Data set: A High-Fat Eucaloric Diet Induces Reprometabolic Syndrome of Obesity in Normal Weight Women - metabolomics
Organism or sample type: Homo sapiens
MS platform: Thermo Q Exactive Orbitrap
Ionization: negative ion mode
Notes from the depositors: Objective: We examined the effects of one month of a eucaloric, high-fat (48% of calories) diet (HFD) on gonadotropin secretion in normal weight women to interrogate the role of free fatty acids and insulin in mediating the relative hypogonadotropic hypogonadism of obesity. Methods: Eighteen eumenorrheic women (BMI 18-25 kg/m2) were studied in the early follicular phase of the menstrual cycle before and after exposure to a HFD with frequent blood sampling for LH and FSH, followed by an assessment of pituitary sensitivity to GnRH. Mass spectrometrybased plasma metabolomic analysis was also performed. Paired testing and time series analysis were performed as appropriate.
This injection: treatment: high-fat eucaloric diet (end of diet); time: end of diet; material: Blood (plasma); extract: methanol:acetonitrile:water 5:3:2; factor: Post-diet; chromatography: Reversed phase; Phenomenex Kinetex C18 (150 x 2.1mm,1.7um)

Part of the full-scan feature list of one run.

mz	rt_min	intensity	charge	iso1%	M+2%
566.347	3.80	8.1e5	1	31	-
127.000	3.81	2.5e6	1	3	-
517.245	3.81	1.7e6	1	33	-
121.028	3.81	1.2e6	1	8	-
88.003	3.81	8.2e5	-	-	-
141.016	3.82	3.9e6	1	4	-
582.379	3.82	9.5e5	1	31	6
580.363	3.82	7.4e5	1	30	-
135.970	3.82	5.8e5	-	-	-
194.905	3.83	2.7e6	-	-	-
158.938	3.83	2.7e6	1	2	-
173.104	3.83	7.5e5	1	8	-
519.261	3.83	5.7e5	1	32	-
234.976	3.85	1.1e6	1	7	-
145.097	3.85	6.2e5	1	8	-
116.927	3.85	4.1e7	-	-	-
117.927	3.85	4.8e6	-	-	-
255.233	3.85	9.1e5	1	17	-
281.249	3.85	7.7e5	1	18	-
554.347	3.88	1.2e6	1	31	6
540.331	3.88	1.1e6	1	28	6
235.974	3.88	9.1e5	-	-	-
118.926	3.89	1.1e6	-	-	-
83.024	3.91	6.8e6	-	-	-
109.039	3.91	3.3e6	1	5	-
91.029	3.91	1.7e6	1	6	-
132.056	3.91	1.6e6	-	-	-
97.039	3.91	1.4e6	-	-	-
136.050	3.91	1.3e6	1	6	-
122.035	3.91	1.1e6	1	5	7
148.051	3.91	1.1e6	1	6	-
145.051	3.91	1.1e6	1	7	10
134.035	3.91	1.0e6	1	5	-
107.035	3.91	1.0e6	-	-	-
121.051	3.91	8.6e5	-	-	-
98.023	3.91	8.4e5	-	-	-
95.024	3.91	8.1e5	-	-	-
150.066	3.91	7.6e5	1	8	-
163.062	3.91	7.4e5	-	-	-
107.024	3.91	7.1e5	-	-	-
